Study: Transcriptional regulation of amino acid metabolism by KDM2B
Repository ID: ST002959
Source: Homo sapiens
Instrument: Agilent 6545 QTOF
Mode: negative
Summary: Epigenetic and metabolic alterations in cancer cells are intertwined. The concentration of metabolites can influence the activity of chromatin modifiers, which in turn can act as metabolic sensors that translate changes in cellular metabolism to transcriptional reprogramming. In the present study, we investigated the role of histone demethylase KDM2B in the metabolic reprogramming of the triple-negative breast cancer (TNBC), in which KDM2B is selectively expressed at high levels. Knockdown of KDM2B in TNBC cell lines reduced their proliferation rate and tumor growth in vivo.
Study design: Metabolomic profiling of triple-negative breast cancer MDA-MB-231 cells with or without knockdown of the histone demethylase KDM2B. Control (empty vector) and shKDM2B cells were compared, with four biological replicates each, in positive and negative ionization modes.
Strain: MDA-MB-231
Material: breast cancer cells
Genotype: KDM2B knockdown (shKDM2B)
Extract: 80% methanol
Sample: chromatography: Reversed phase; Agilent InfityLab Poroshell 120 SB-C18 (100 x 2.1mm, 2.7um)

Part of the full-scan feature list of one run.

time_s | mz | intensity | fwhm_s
100 | 944.7162 | 1.3e5 | 4
100 | 92.0054 | 1.2e5 | 639
100 | 708.1084 | 1.2e5 | 6
100 | 1109.2462 | 1.1e5 | 3
100 | 744.1280 | 1.1e5 | 3
100 | 866.6592 | 1.1e5 | 5
100 | 555.1076 | 9.1e4 | 4
100 | 88.0389 | 8.0e4 | 5
100 | 506.1552 | 7.6e4 | 4
100 | 156.0288 | 4.6e4 | 6
100 | 726.1197 | 4.0e4 | 5
101 | 419.4459 | 1.1e5 | 5
101 | 692.1122 | 9.8e4 | 6
101 | 432.4877 | 8.2e4 | 8
102 | 418.0905 | 1.4e5 | 6
102 | 752.1344 | 1.3e5 | 4
102 | 377.1134 | 1.3e5 | 4
102 | 503.1072 | 1.3e5 | 6
102 | 172.0286 | 1.2e5 | 7
102 | 204.0324 | 1.1e5 | 6
102 | 126.9967 | 9.4e4 | 6
102 | 314.1007 | 9.2e4 | 8
102 | 286.0541 | 8.3e4 | 4
102 | 380.0088 | 4.3e4 | 4
102 | 730.0911 | 3.1e5 | 5
102 | 124.9996 | 2.7e5 | 6
102 | 278.1247 | 2.7e5 | 9
102 | 440.0720 | 1.9e5 | 4
102 | 760.0789 | 1.5e5 | 6
102 | 541.0569 | 1.4e5 | 6
102 | 576.0302 | 1.3e5 | 6
102 | 584.0455 | 1.2e5 | 6
102 | 1013.1474 | 1.1e5 | 2
102 | 595.0371 | 9.9e4 | 3
102 | 363.0982 | 9.1e4 | 6
102 | 648.9316 | 7.6e4 | 6
102 | 774.1147 | 5.6e4 | 3
102 | 857.0373 | 5.1e4 | 4
103 | 720.0597 | 3.1e5 | 5
103 | 269.0251 | 2.2e5 | 4
103 | 448.0176 | 1.5e5 | 3
103 | 190.0394 | 1.4e5 | 7
103 | 443.9749 | 9.6e4 | 3
103 | 231.9990 | 8.8e4 | 3
103 | 397.0494 | 6.6e4 | 3
103 | 410.1239 | 5.7e4 | 3
103 | 454.0039 | 5.5e4 | 5
104 | 208.9825 | 2.7e5 | 6
104 | 189.0203 | 2.2e5 | 20
104 | 164.0375 | 1.7e5 | 8
104 | 204.9409 | 1.0e5 | 6
104 | 320.0919 | 8.5e4 | 3
104 | 424.9772 | 4.8e4 | 11
104 | 160.0287 | 4.4e4 | 14
104 | 542.0671 | 2.4e5 | 3
104 | 256.0938 | 2.1e5 | 3
104 | 224.9988 | 1.3e5 | 4
104 | 854.1289 | 1.0e5 | 3
104 | 214.9695 | 8.3e4 | 4
104 | 564.0489 | 7.9e4 | 4
104 | 443.0205 | 7.0e4 | 16
104 | 413.0802 | 7.0e4 | 3
104 | 162.9557 | 5.2e4 | 3
104 | 474.1039 | 4.7e4 | 3
104 | 463.9990 | 4.7e4 | 11
104 | 266.9418 | 4.3e4 | 4
105 | 289.0370 | 3.1e5 | 4
105 | 129.0180 | 3.0e5 | 6
105 | 287.9946 | 1.7e5 | 4
105 | 175.0045 | 1.5e5 | 5
105 | 325.0150 | 1.4e5 | 3
105 | 359.0480 | 1.3e5 | 3
105 | 528.9737 | 9.3e4 | 12
105 | 585.9285 | 7.1e4 | 10
105 | 549.9524 | 6.0e4 | 9
105 | 381.0298 | 5.9e4 | 4
105 | 361.0389 | 5.6e4 | 3
105 | 884.0683 | 5.0e4 | 4
105 | 166.0134 | 4.6e4 | 6
105 | 282.9577 | 4.0e4 | 4
105 | 199.0713 | 3.9e4 | 6
106 | 332.9607 | 1.7e5 | 6
106 | 328.9184 | 1.1e5 | 6
106 | 306.9366 | 1.1e5 | 5
106 | 291.0530 | 9.2e4 | 4
106 | 390.9446 | 6.6e4 | 5
106 | 524.9872 | 6.3e4 | 4
106 | 235.0078 | 4.8e4 | 3
106 | 619.0368 | 4.5e4 | 4
106 | 185.0560 | 4.4e4 | 4
106 | 274.0373 | 4.2e4 | 6
106 | 603.9657 | 4.2e4 | 17
107 | 203.0484 | 2.9e5 | 4
107 | 272.9571 | 2.3e5 | 6
107 | 482.9612 | 1.7e5 | 66
107 | 448.9922 | 1.5e5 | 4
107 | 275.0219 | 1.5e5 | 4
107 | 368.9627 | 1.3e5 | 6
107 | 293.0319 | 1.2e5 | 5
107 | 408.0112 | 1.1e5 | 5
107 | 289.9363 | 6.9e4 | 5
107 | 228.0636 | 6.2e4 | 13
107 | 264.9520 | 5.4e4 | 5
107 | 275.9973 | 4.5e4 | 6
107 | 503.0057 | 4.3e4 | 4
107 | 216.0190 | 2.0e5 | 6
107 | 364.0817 | 1.8e5 | 4
107 | 261.0229 | 1.2e5 | 4
107 | 198.9168 | 9.4e4 | 11
107 | 308.9342 | 7.5e4 | 5
107 | 628.0568 | 7.4e4 | 9
107 | 348.9762 | 7.1e4 | 6
107 | 296.9627 | 6.2e4 | 6
107 | 741.9803 | 5.5e4 | 4
107 | 88.0025 | 5.3e4 | 33
107 | 263.0214 | 4.8e4 | 4
107 | 279.9074 | 3.7e4 | 5
107 | 595.9571 | 3.6e4 | 9
108 | 507.1394 | 1.1e5 | 5
108 | 330.9159 | 7.3e4 | 6
108 | 625.9467 | 5.1e4 | 10
108 | 286.9339 | 4.9e4 | 6
108 | 215.0319 | 4.8e4 | 9
108 | 499.9756 | 4.1e4 | 11
109 | 164.9560 | 3.2e5 | 9
109 | 289.0672 | 2.4e5 | 4
109 | 302.0992 | 2.3e5 | 6
109 | 243.0616 | 1.5e5 | 5
109 | 434.1344 | 1.3e5 | 5
109 | 238.9311 | 6.3e4 | 9
109 | 576.9098 | 6.2e4 | 19
109 | 594.8774 | 4.7e4 | 18
109 | 214.8829 | 4.6e4 | 6
109 | 119.9455 | 4.3e4 | 7
109 | 256.8764 | 3.6e4 | 11
109 | 142.9949 | 3.3e5 | 11
109 | 180.9720 | 1.2e5 | 9
109 | 152.8824 | 7.4e4 | 10
109 | 295.0699 | 5.9e4 | 6
109 | 682.1395 | 5.0e4 | 5
110 | 204.0421 | 3.1e5 | 3
110 | 150.0548 | 1.3e5 | 4
110 | 206.0395 | 1.1e5 | 3
110 | 660.1561 | 7.1e4 | 5
110 | 338.9883 | 6.5e4 | 5
110 | 231.0981 | 6.0e4 | 4
110 | 232.9437 | 5.0e4 | 8
110 | 222.9150 | 3.9e4 | 9
110 | 504.9430 | 3.6e4 | 19
111 | 132.9450 | 2.3e5 | 11
111 | 160.8407 | 1.6e5 | 18
111 | 162.8379 | 1.6e5 | 17
111 | 558.0981 | 7.0e4 | 5
111 | 170.9432 | 6.7e4 | 8
111 | 212.8860 | 6.4e4 | 8
111 | 234.8940 | 5.6e4 | 11
112 | 526.0886 | 2.6e5 | 6
112 | 566.1069 | 1.6e5 | 6
112 | 548.0702 | 1.5e5 | 4
112 | 213.8884 | 1.0e5 | 6
112 | 604.9052 | 9.5e4 | 12
112 | 154.0609 | 7.7e4 | 4
112 | 554.1237 | 6.9e4 | 8
112 | 205.8389 | 6.9e4 | 4
112 | 150.8855 | 6.8e4 | 11
112 | 504.1074 | 6.7e4 | 5
112 | 215.8858 | 6.2e4 | 6
112 | 207.8360 | 5.9e4 | 3
112 | 503.9590 | 5.3e4 | 18
112 | 500.1189 | 1.8e5 | 5
112 | 348.0469 | 1.4e5 | 5
112 | 358.0761 | 1.2e5 | 4
112 | 131.0335 | 7.3e4 | 14
112 | 588.0898 | 6.2e4 | 4
112 | 388.0651 | 5.8e4 | 8
112 | 350.0436 | 4.2e4 | 7
113 | 200.0555 | 7.0e4 | 7
113 | 270.0052 | 5.6e4 | 4
114 | 264.0102 | 2.1e5 | 8
114 | 310.0535 | 1.5e5 | 3
114 | 253.9811 | 1.4e5 | 9
114 | 243.9523 | 1.2e5 | 3
114 | 245.9490 | 8.5e4 | 3
114 | 326.0916 | 8.2e4 | 7
114 | 342.0439 | 8.1e4 | 5
114 | 466.0509 | 6.4e4 | 9
114 | 204.0325 | 2.7e5 | 6
114 | 240.0483 | 1.2e5 | 8
114 | 755.0758 | 1.0e5 | 10
114 | 421.1027 | 9.2e4 | 5
114 | 619.1542 | 9.2e4 | 4
114 | 419.1303 | 5.6e4 | 3
114 | 641.1357 | 4.8e4 | 5
114 | 396.9736 | 4.5e4 | 3
114 | 219.0309 | 4.4e4 | 21
114 | 250.0186 | 3.6e4 | 6
115 | 126.0187 | 1.9e5 | 5
115 | 441.1128 | 1.5e5 | 4
115 | 327.9600 | 1.5e5 | 5
115 | 147.0093 | 1.0e5 | 6
